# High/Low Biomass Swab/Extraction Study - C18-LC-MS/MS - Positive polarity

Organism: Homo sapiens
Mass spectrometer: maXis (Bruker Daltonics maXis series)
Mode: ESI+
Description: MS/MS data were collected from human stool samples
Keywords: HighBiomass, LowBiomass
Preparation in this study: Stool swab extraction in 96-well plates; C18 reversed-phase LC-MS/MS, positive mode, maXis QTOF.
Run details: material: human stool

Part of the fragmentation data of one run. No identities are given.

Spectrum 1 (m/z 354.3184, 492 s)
77.0095(0.33)
99.0643(0.32)
117.0753(0.33)
129.0762(0.30)
131.0898(0.30)
153.1689(0.28)
239.1568(0.29)
313.2936(0.45)
313.3536(0.31)
315.2923(0.29)
331.3007(1.00)
332.3076(0.55)
338.3412(0.29)
354.3183(0.99)

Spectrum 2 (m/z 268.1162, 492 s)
83.0832(0.15)
85.1041(0.19)
87.0493(0.24)
98.9816(0.17)
101.0575(0.18)
148.1154(0.15)
186.1124(1.00)
194.0785(0.15)
200.8533(0.14)
209.1078(0.15)
212.1404(0.18)
221.1443(0.17)
228.0719(0.15)
268.1171(0.84)

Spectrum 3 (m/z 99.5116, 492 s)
81.5319(0.96)
81.9400(1.00)
87.8506(0.09)
99.5125(0.91)

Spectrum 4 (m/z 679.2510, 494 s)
243.1054(0.05)
337.1049(0.32)
338.1076(0.12)
339.1157(0.06)
365.1352(1.00)
366.1378(0.24)
677.4688(0.04)

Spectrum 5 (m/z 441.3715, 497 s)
151.1454(0.11)
173.1379(0.10)
175.1555(0.13)
177.1716(0.12)
189.1584(0.15)
193.2039(0.15)
225.1712(0.11)
250.0795(0.11)
261.2319(0.12)
293.1638(0.11)
303.2021(0.11)
327.2543(0.11)
439.3557(0.11)
441.3713(1.00)

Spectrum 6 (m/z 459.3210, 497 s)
195.1043(0.26)
202.1003(0.28)
222.1888(0.38)
234.2226(0.24)
250.0544(0.24)
283.1640(0.26)
309.1299(0.26)
313.2615(0.34)
387.1075(0.27)
421.3489(0.27)
443.1893(0.25)
457.2239(0.27)
457.3570(0.60)
459.3237(1.00)

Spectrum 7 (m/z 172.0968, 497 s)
81.9254(0.45)
87.0454(1.00)
94.0634(0.62)
98.9913(0.04)
114.0922(0.49)
128.1110(0.44)
153.0604(0.35)
155.1014(0.39)

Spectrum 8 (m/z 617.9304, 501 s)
167.1115(0.46)
178.1108(0.45)
199.1239(0.53)
219.9247(0.47)
276.1490(0.80)
337.1049(1.00)
337.2529(0.45)
372.0713(0.47)
375.2117(0.46)
483.2875(0.83)
599.4208(0.51)
615.4487(0.60)
615.9399(0.50)
617.9305(0.75)

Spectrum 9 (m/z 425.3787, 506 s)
81.8967(0.54)
125.1044(0.53)
149.1343(0.71)
157.1011(0.40)
178.1681(0.50)
206.9911(0.46)
207.1776(0.52)
233.0770(0.44)
329.2908(0.56)
407.3692(0.54)
410.3639(0.43)
423.1753(0.42)
423.4388(0.40)
425.3733(1.00)

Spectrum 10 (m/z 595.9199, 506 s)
133.0878(0.27)
144.0828(0.19)
254.1329(0.23)
276.1423(0.18)
337.1034(0.20)
338.1114(0.16)
345.2483(0.17)
365.1351(1.00)
365.1803(0.19)
366.1386(0.18)
461.2675(0.30)
510.3451(0.17)
587.3999(0.23)
595.9204(0.39)

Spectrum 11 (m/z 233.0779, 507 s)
87.0466(0.21)
148.0886(0.09)
172.0957(0.86)
172.1306(0.12)
173.1023(0.26)
174.1466(0.09)
175.0845(0.13)
190.0966(0.10)
216.1055(0.14)
218.1474(0.15)
233.0775(1.00)

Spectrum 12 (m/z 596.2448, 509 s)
107.9713(0.16)
172.0955(0.14)
207.0656(0.14)
216.1172(0.13)
233.1348(0.13)
254.0988(0.18)
280.0681(0.14)
337.1092(0.20)
338.0934(0.15)
365.1364(1.00)
366.1311(0.19)
513.3006(0.14)
571.2833(0.15)
587.8920(0.24)

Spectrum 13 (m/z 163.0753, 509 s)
85.0665(0.39)
105.0342(0.86)
106.0381(0.46)
117.9858(0.52)
147.0887(0.09)
149.1017(0.51)
163.0773(1.00)

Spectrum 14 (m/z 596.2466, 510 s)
133.0846(0.19)
135.0090(0.24)
197.1567(0.18)
233.0893(0.23)
251.1122(0.18)
251.1373(0.18)
254.0939(0.44)
282.1349(0.19)
302.1510(0.21)
365.1363(1.00)
366.1390(0.41)
367.7659(0.22)
402.7935(0.18)
491.2679(0.23)

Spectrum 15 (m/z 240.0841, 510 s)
85.1014(0.29)
97.0683(0.16)
118.0960(0.20)
158.0807(0.25)
163.0725(0.74)
167.0603(0.22)
172.0983(1.00)
173.1041(0.28)
194.0757(0.24)
195.0990(0.20)
219.1001(0.18)
223.0969(0.21)
229.0968(0.34)
240.0805(0.66)

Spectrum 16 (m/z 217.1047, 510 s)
133.9277(0.08)
144.1020(0.16)
146.0826(0.04)
151.9386(0.10)
153.9351(0.04)
158.0671(0.13)
158.0826(0.10)
158.1546(0.07)
160.0380(0.10)
163.1339(0.07)
172.0985(0.07)
175.1110(0.12)
199.0989(0.08)
217.1035(1.00)

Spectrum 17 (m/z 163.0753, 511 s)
105.0372(0.39)
117.9599(0.67)
122.0698(0.70)
123.0956(0.40)
133.8517(0.07)
144.0804(0.35)
148.0886(0.57)
163.0728(1.00)

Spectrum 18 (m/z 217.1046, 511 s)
101.0614(0.33)
106.0626(0.21)
133.1005(0.22)
148.9803(0.22)
158.0820(0.43)
158.9657(0.23)
173.1066(0.22)
173.9657(0.27)
174.0627(0.30)
199.0847(0.18)
200.1071(0.18)
202.0637(0.25)
203.0428(0.26)
217.1057(1.00)

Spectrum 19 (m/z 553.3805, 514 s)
81.0326(0.10)
101.0955(0.10)
115.1152(0.25)
155.0620(0.10)
174.1547(0.10)
214.1544(0.09)
231.1992(0.14)
241.1224(0.10)
243.1763(0.09)
279.1175(0.09)
339.1107(0.09)
545.3860(0.10)
550.9045(0.11)
553.3804(1.00)

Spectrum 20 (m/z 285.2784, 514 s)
87.0808(0.32)
89.0616(0.29)
99.0825(0.28)
111.0443(0.27)
203.1025(0.21)
204.8602(0.30)
206.9628(0.25)
219.2120(0.25)
219.9986(0.28)
233.8975(0.36)
240.2341(0.27)
242.1608(0.24)
262.8951(0.25)
285.2822(1.00)

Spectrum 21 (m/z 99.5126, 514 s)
97.0115(1.00)

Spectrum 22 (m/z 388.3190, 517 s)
131.0078(0.21)
149.0191(0.38)
167.0335(0.19)
172.0906(0.16)
189.1658(0.17)
202.9976(0.14)
215.1539(0.15)
215.9946(0.16)
342.3145(0.16)
343.3192(0.16)
348.1436(0.16)
369.3537(0.15)
371.2226(0.17)
388.3187(1.00)

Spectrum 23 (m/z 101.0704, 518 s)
88.5320(0.52)
101.0717(1.00)

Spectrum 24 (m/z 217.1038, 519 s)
80.9512(0.14)
82.9436(0.23)
109.0773(0.31)
158.0794(0.40)
159.0634(0.16)
173.0935(0.22)
173.1223(0.28)
175.0898(0.22)
176.9494(0.20)
183.0954(0.20)
200.0726(0.31)
201.1068(0.19)
217.1055(1.00)

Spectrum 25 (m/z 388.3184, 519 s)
147.0743(0.21)
149.0255(0.22)
183.0740(0.20)
184.8889(0.24)
278.2445(0.22)
283.2547(0.22)
319.1508(0.22)
341.1602(0.25)
350.2315(0.22)
371.2296(0.19)
386.1542(0.21)
386.3027(0.43)
386.3847(0.21)
388.3190(1.00)

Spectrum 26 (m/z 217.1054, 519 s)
80.9495(0.08)
101.0574(0.08)
135.0528(0.09)
151.0478(0.10)
158.0754(0.20)
158.1221(0.15)
161.0885(0.06)
175.1005(0.12)
217.1031(1.00)

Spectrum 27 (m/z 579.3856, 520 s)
99.1201(0.13)
124.0837(0.12)
135.0066(0.14)
186.1210(0.11)
266.2031(0.12)
272.1921(0.12)
278.2279(0.13)
313.3077(0.12)
337.1121(0.23)
338.1068(0.13)
339.1048(0.15)
365.1376(0.14)
542.9045(0.13)
579.3863(1.00)

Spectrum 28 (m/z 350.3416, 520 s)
90.9751(0.23)
146.9923(0.30)
182.8696(0.23)
230.1362(0.27)
247.1019(0.25)
270.1917(0.26)
279.1008(0.25)
279.9118(0.24)
289.1407(0.27)
305.2554(0.27)
306.2706(0.27)
322.3173(0.44)
333.3021(0.34)
350.3421(1.00)

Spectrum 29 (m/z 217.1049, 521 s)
101.0654(0.16)
119.0572(0.13)
136.0852(0.16)
158.0826(0.19)
158.1195(0.25)
173.8110(0.02)
176.9997(0.28)
177.1240(0.15)
189.1165(0.22)
191.1094(0.24)
201.0757(0.16)
215.0779(0.07)
217.1060(1.00)

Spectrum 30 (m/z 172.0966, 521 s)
92.0458(0.26)
93.0576(0.48)
109.1001(0.61)
117.0654(0.51)
126.0513(0.05)
164.8625(0.22)
172.0989(1.00)

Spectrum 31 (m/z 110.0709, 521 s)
99.5121(0.66)
103.7371(0.35)
107.5605(0.35)
110.0693(1.00)

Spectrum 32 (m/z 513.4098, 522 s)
142.9384(0.14)
147.0623(0.16)
177.0872(0.16)
233.0743(0.19)
268.1250(0.14)
283.1512(0.14)
311.0070(0.14)
337.1077(0.16)
342.1379(0.17)
365.1513(0.16)
445.3399(0.14)
506.3652(0.14)
511.2625(0.17)
513.4172(1.00)

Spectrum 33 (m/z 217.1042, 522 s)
89.0624(0.21)
105.0414(0.43)
111.0925(0.20)
121.0681(0.22)
133.9300(0.20)
135.0737(0.33)
144.1021(0.40)
157.0988(0.24)
158.0805(0.39)
174.1311(0.29)
200.0748(0.39)
201.0929(0.20)
202.0979(0.22)
217.1058(1.00)

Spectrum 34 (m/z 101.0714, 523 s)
82.9382(0.39)
101.0720(1.00)

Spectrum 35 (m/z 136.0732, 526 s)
96.0814(0.38)
109.0772(0.61)
136.0762(1.00)

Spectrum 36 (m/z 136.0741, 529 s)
95.0397(0.24)
117.9586(0.24)
136.0728(1.00)

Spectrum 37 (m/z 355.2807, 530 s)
109.1002(0.11)
132.9996(0.12)
137.0145(0.12)
160.1913(0.10)
186.1724(0.10)
217.0808(0.12)
224.1999(0.10)
240.0828(0.09)
308.1766(0.11)
313.3181(0.10)
338.3375(0.09)
352.3478(0.11)
353.3499(0.27)
355.2807(1.00)

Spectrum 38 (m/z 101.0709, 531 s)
98.0087(0.66)
101.0715(1.00)

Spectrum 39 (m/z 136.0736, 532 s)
117.1493(0.49)
122.0829(0.32)
136.0740(1.00)

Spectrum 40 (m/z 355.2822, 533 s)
123.0999(0.14)
124.0835(0.13)
124.1677(0.15)
166.1593(0.12)
184.8914(0.12)
190.8977(0.12)
203.1645(0.15)
252.8825(0.18)
306.2806(0.15)
313.1701(0.13)
336.2749(0.12)
353.2028(0.14)
353.3566(0.24)
355.2794(1.00)

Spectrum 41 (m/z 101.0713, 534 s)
82.9382(0.08)
101.0718(1.00)

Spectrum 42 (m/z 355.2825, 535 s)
125.1289(0.22)
157.1285(0.20)
199.0369(0.24)
243.1019(0.23)
251.1435(0.23)
284.2927(0.22)
285.1448(0.23)
295.1553(0.22)
309.2804(0.21)
331.3059(0.21)
353.2216(0.22)
353.3150(0.35)
353.3572(0.30)
355.2836(1.00)

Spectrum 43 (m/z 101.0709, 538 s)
95.9023(0.22)
97.4603(0.19)
101.0710(1.00)

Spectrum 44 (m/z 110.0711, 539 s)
97.0133(0.19)
110.0734(1.00)

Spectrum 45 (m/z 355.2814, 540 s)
124.0835(0.13)
147.1151(0.12)
172.0096(0.12)
185.0645(0.15)
189.0781(0.15)
197.0783(0.13)
251.0962(0.11)
287.1560(0.13)
295.1382(0.11)
331.3168(0.16)
334.0910(0.13)
353.3479(0.29)
353.7449(0.12)
355.2818(1.00)

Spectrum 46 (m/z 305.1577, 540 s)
107.9671(0.12)
185.0861(0.20)
191.1259(0.09)
215.0982(0.10)
241.1282(0.15)
245.0930(0.17)
286.8226(0.17)
287.0819(0.18)
289.2656(0.11)
303.1413(0.19)
305.1565(1.00)

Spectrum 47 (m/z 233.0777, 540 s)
88.0518(0.27)
103.0759(0.19)
110.1075(0.27)
124.0813(0.22)
130.0853(0.15)
148.0860(0.23)
158.0844(0.16)
172.0956(0.33)
173.1015(0.19)
178.1016(0.20)
190.1156(0.19)
197.1145(0.16)
215.1156(0.22)
233.0767(1.00)

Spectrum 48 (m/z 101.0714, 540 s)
82.5510(0.06)
101.0709(1.00)

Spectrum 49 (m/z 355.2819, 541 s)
90.9787(0.13)
175.1265(0.10)
191.2440(0.10)
206.1081(0.12)
254.0933(0.14)
269.1726(0.14)
272.1425(0.13)
310.3055(0.11)
312.3226(0.11)
321.3253(0.11)
331.1972(0.12)
353.2607(0.12)
353.3525(0.10)
355.2821(1.00)

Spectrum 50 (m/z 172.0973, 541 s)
85.0627(0.29)
87.0425(0.23)
111.1133(0.21)
113.0793(0.23)
133.1532(0.20)
137.0354(0.24)
172.0940(1.00)

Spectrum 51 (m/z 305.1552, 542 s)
113.0517(0.12)
133.0314(0.15)
151.1036(0.18)
175.1184(0.16)
189.1270(0.12)
190.0962(0.14)
207.1252(0.13)
247.1325(0.18)
254.9001(0.12)
288.1840(0.15)
289.1366(0.14)
303.1117(0.14)
303.1488(0.48)
305.1551(1.00)

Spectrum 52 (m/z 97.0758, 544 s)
96.0560(0.21)
97.0757(1.00)

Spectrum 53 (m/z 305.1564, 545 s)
103.0942(0.17)
114.0583(0.13)
147.1200(0.12)
218.1210(0.12)
219.1029(0.14)
229.0967(0.15)
250.1364(0.14)
259.1751(0.21)
263.1270(0.14)
263.8337(0.10)
287.1562(0.12)
299.9086(0.14)
303.1484(0.18)
305.1557(1.00)

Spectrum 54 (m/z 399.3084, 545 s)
222.1535(0.16)
230.0999(0.19)
231.0871(0.16)
240.0860(0.16)
254.1032(0.19)
284.8094(0.23)
289.1034(0.21)
296.2940(0.17)
303.1470(0.17)
351.9524(0.21)
381.3596(0.17)
397.2351(0.21)
397.2943(0.16)
399.3061(1.00)

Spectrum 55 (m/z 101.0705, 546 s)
82.9491(0.16)
101.0745(1.00)

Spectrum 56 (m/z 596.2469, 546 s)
155.1858(0.18)
186.1129(0.20)
200.1326(0.20)
254.0961(0.59)
260.1973(0.17)
271.1468(0.18)
337.1125(0.35)
365.1374(1.00)
366.1383(0.42)
367.1454(0.20)
461.9301(0.19)
480.4610(0.18)
587.3862(0.21)
594.5199(0.17)

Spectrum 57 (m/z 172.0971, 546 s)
87.0418(0.23)
88.0744(0.40)
91.0547(0.28)
109.1065(0.33)
111.0883(0.25)
160.0354(0.20)
172.0950(1.00)

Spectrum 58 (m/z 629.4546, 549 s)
115.1109(1.00)
117.0920(0.23)
173.1537(0.67)
174.1591(0.23)
175.1269(0.35)
214.1538(0.51)
243.1736(0.28)
249.2067(0.23)
272.7010(0.28)
301.2117(0.28)
371.2372(0.32)
388.2514(0.24)
561.4000(0.26)
627.4878(0.34)

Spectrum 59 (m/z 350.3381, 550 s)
97.1054(0.21)
98.1091(0.20)
114.0965(0.18)
133.9828(0.17)
142.1206(0.16)
162.0993(0.21)
162.9103(0.17)
168.1810(0.26)
178.1362(0.16)
226.9620(0.17)
282.1613(0.18)
321.3077(0.31)
334.3007(0.20)
350.3420(1.00)

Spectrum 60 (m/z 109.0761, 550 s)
98.9518(0.17)
109.0764(1.00)

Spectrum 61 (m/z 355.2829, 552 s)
90.9769(0.12)
110.0638(0.13)
124.0836(0.14)
140.1438(0.12)
148.9561(0.13)
169.0706(0.12)
216.9305(0.12)
269.3001(0.13)
311.3294(0.13)
311.3575(0.12)
322.1281(0.14)
353.2693(0.19)
353.3452(0.13)
355.2814(1.00)

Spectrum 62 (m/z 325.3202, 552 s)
90.9743(0.22)
97.0996(0.22)
107.0848(0.25)
125.0978(0.21)
157.1336(0.19)
158.9642(0.58)
198.1097(0.19)
205.1276(0.25)
236.1254(0.26)
239.1535(0.20)
240.0891(0.21)
261.9029(0.24)
268.0292(0.22)
325.3215(1.00)

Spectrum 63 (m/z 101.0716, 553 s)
82.9292(0.32)
85.0281(0.23)
101.0725(1.00)

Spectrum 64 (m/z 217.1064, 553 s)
80.9464(0.42)
90.9754(0.18)
101.0555(0.17)
114.0924(0.16)
134.0727(0.20)
136.0877(0.16)
140.0851(0.22)
144.0520(0.21)
158.0797(0.34)
175.0979(0.22)
177.0952(0.25)
200.0820(0.17)
200.9041(0.15)
217.1040(1.00)

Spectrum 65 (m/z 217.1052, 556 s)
80.9478(0.13)
82.9454(0.07)
90.9750(0.17)
96.0854(0.15)
144.1043(0.07)
150.0646(0.13)
151.1773(0.01)
173.2113(0.13)
177.1082(0.11)
188.0981(0.12)
199.0763(0.07)
202.1344(0.09)
217.1057(1.00)

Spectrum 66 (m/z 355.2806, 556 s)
82.9472(0.15)
116.9859(0.17)
158.9632(0.18)
165.1103(0.14)
171.0957(0.19)
212.9982(0.16)
218.0770(0.16)
283.1757(0.16)
288.9480(0.14)
311.1716(0.17)
312.1087(0.19)
338.3858(0.17)
353.3568(0.56)
355.2830(1.00)

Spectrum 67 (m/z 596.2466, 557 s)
172.0906(0.23)
226.9570(0.17)
254.0941(0.43)
281.1338(0.17)
283.2379(0.18)
337.1018(0.23)
365.1349(1.00)
366.0595(0.17)
366.1385(0.30)
399.2498(0.18)
402.7853(0.17)
458.8753(0.20)
480.3170(0.21)
593.6424(0.18)

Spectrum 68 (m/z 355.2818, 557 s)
111.1129(0.19)
123.0919(0.19)
136.0668(0.20)
158.9658(0.21)
187.1151(0.23)
201.1154(0.21)
216.9143(0.20)
234.1378(0.20)
313.1284(0.29)
337.2926(0.17)
338.3477(0.35)
353.1706(0.22)
353.3557(0.19)
355.2850(1.00)

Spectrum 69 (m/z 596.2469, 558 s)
162.9949(0.14)
172.0992(0.18)
214.1548(0.14)
263.0562(0.14)
276.1327(0.14)
283.1530(0.16)
289.1645(0.15)
301.2152(0.15)
307.1586(0.14)
337.1053(0.18)
365.1381(1.00)
366.1402(0.39)
551.0558(0.15)
593.6332(0.14)

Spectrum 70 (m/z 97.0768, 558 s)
96.0543(0.17)
97.0758(1.00)

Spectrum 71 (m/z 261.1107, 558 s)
138.1013(0.04)
150.0184(0.04)
175.8511(0.09)
177.1163(0.04)
185.0999(0.04)
193.0163(0.04)
200.1228(0.05)
201.1267(0.05)
203.1478(0.03)
214.1373(0.04)
219.1177(0.05)
243.1518(0.04)
259.1145(0.05)
261.1133(1.00)

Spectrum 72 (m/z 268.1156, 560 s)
97.1015(0.11)
101.0602(0.56)
102.0623(0.13)
159.1085(0.10)
166.0440(0.12)
167.1064(0.14)
172.0982(0.32)
186.1132(0.27)
188.0707(0.15)
196.1723(0.11)
226.1270(0.10)
240.2368(0.14)
249.1476(0.12)
268.1128(1.00)

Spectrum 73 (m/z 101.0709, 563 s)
82.9380(0.06)
101.0709(1.00)

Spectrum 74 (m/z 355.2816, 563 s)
82.9452(0.17)
97.1013(0.15)
168.1822(0.14)
189.1052(0.13)
221.0107(0.13)
226.9586(0.13)
280.1108(0.16)
284.1817(0.13)
285.1277(0.12)
310.8274(0.11)
338.3449(0.13)
353.2238(0.12)
353.3456(0.36)
355.2825(1.00)

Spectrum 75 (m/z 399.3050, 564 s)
80.9473(0.12)
82.9433(0.11)
89.0582(0.12)
96.9229(0.12)
107.9626(0.11)
129.1027(0.10)
156.1128(0.13)
162.9072(0.15)
177.1101(0.11)
284.2610(0.11)
351.3247(0.12)
397.1931(0.12)
397.3281(0.11)
399.3080(1.00)

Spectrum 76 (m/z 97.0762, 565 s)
87.5876(0.45)
97.0747(1.00)

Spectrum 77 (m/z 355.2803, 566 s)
124.0878(0.18)
136.0734(0.14)
148.1077(0.14)
165.1049(0.13)
175.1343(0.15)
184.9020(0.17)
192.0861(0.14)
254.2373(0.13)
267.1213(0.18)
269.0974(0.17)
320.2564(0.16)
353.2062(0.27)
353.3493(0.28)
355.2832(1.00)

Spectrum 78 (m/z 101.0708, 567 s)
100.0764(0.31)
101.0720(1.00)
101.1083(0.21)
101.1993(0.11)

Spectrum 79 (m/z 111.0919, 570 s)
93.0500(0.12)
111.0908(1.00)

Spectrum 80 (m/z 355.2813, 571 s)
90.9782(0.14)
133.1008(0.13)
158.9709(0.11)
184.8860(0.10)
213.0769(0.11)
217.0216(0.16)
269.2841(0.13)
283.1914(0.20)
321.2655(0.12)
337.1111(0.17)
339.3232(0.15)
353.2297(0.16)
353.3575(0.52)
355.2808(1.00)

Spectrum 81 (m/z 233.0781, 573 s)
87.0462(0.32)
130.0514(0.31)
130.0899(0.36)
140.0707(0.27)
172.0984(0.68)
172.9705(0.30)
173.1029(0.49)
186.1126(0.26)
191.1231(0.31)
191.9871(0.29)
204.1263(0.29)
204.1519(0.29)
208.0680(0.27)
233.0815(1.00)

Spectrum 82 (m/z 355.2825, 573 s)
126.0982(0.08)
141.8671(0.07)
164.0848(0.10)
185.8930(0.10)
186.1045(0.09)
240.0796(0.08)
243.8526(0.07)
252.0422(0.08)
269.7764(0.11)
282.2682(0.07)
287.0953(0.09)
336.3187(0.08)
353.3513(0.14)
355.2806(1.00)

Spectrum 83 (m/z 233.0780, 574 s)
87.0453(0.35)
107.0681(0.14)
148.0859(0.13)
161.0704(0.17)
162.9963(0.15)
167.0572(0.12)
172.0964(0.57)
173.0976(0.17)
173.9365(0.13)
175.0921(0.13)
185.8873(0.12)
190.1126(0.19)
191.9042(0.17)
233.0762(1.00)

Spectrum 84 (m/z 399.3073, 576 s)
87.0419(0.10)
87.9252(0.12)
135.0136(0.11)
166.1006(0.10)
167.0475(0.12)
172.0933(0.11)
190.8972(0.11)
237.1134(0.10)
254.2348(0.11)
261.1077(0.14)
372.1523(0.10)
380.3162(0.13)
397.2981(0.18)
399.3099(1.00)

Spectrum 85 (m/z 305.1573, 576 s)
136.9891(0.14)
150.0989(0.12)
187.1152(0.12)
189.0456(0.11)
217.1358(0.14)
220.1668(0.19)
238.9201(0.14)
263.1756(0.12)
288.1580(0.11)
289.1308(0.15)
302.3447(0.13)
303.0988(0.14)
303.1454(0.22)
305.1562(1.00)

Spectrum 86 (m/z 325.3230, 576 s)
90.9777(0.29)
97.1133(0.29)
98.0797(0.30)
129.1010(0.32)
186.1140(0.36)
190.9113(0.32)
191.0629(0.32)
191.9957(0.42)
244.1171(0.32)
266.1124(0.40)
277.8866(0.45)
323.1797(0.35)
323.2140(0.33)
325.3269(1.00)

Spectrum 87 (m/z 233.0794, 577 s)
87.0444(0.34)
120.9873(0.23)
130.0857(0.26)
151.0822(0.24)
165.1413(0.31)
172.0973(1.00)
173.1017(0.32)
174.0814(0.35)
174.1063(0.24)
190.1189(0.33)
190.9041(0.24)
192.9171(0.29)
215.0550(0.20)
233.0782(0.90)

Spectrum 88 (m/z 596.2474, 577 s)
94.0578(0.12)
158.9710(0.13)
172.0973(0.25)
219.1827(0.13)
226.9536(0.21)
282.1386(0.14)
283.1559(0.11)
324.9860(0.11)
327.1904(0.14)
328.2702(0.14)
365.1388(1.00)
366.1402(0.41)
367.1388(0.12)
426.1343(0.13)

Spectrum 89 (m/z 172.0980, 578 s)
84.0427(0.77)
87.0455(0.57)
95.9217(0.07)
101.0874(1.00)
108.8781(0.67)
114.0923(0.61)
127.9514(0.60)

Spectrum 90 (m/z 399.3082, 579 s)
126.1005(0.12)
162.9992(0.09)
172.1010(0.13)
175.0109(0.09)
190.9032(0.09)
218.0564(0.09)
254.1077(0.11)
267.1607(0.10)
329.2429(0.10)
334.2074(0.10)
356.1835(0.10)
397.2144(0.10)
397.3342(0.09)
399.3072(1.00)

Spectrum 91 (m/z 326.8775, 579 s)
88.0500(0.26)
90.9752(0.37)
120.9914(0.26)
129.1054(0.29)
158.9638(0.30)
182.0396(0.26)
190.8951(0.43)
198.1124(0.24)
203.1731(0.26)
237.1039(0.22)
240.0921(0.23)
261.1138(0.26)
325.2014(0.30)
325.3236(1.00)
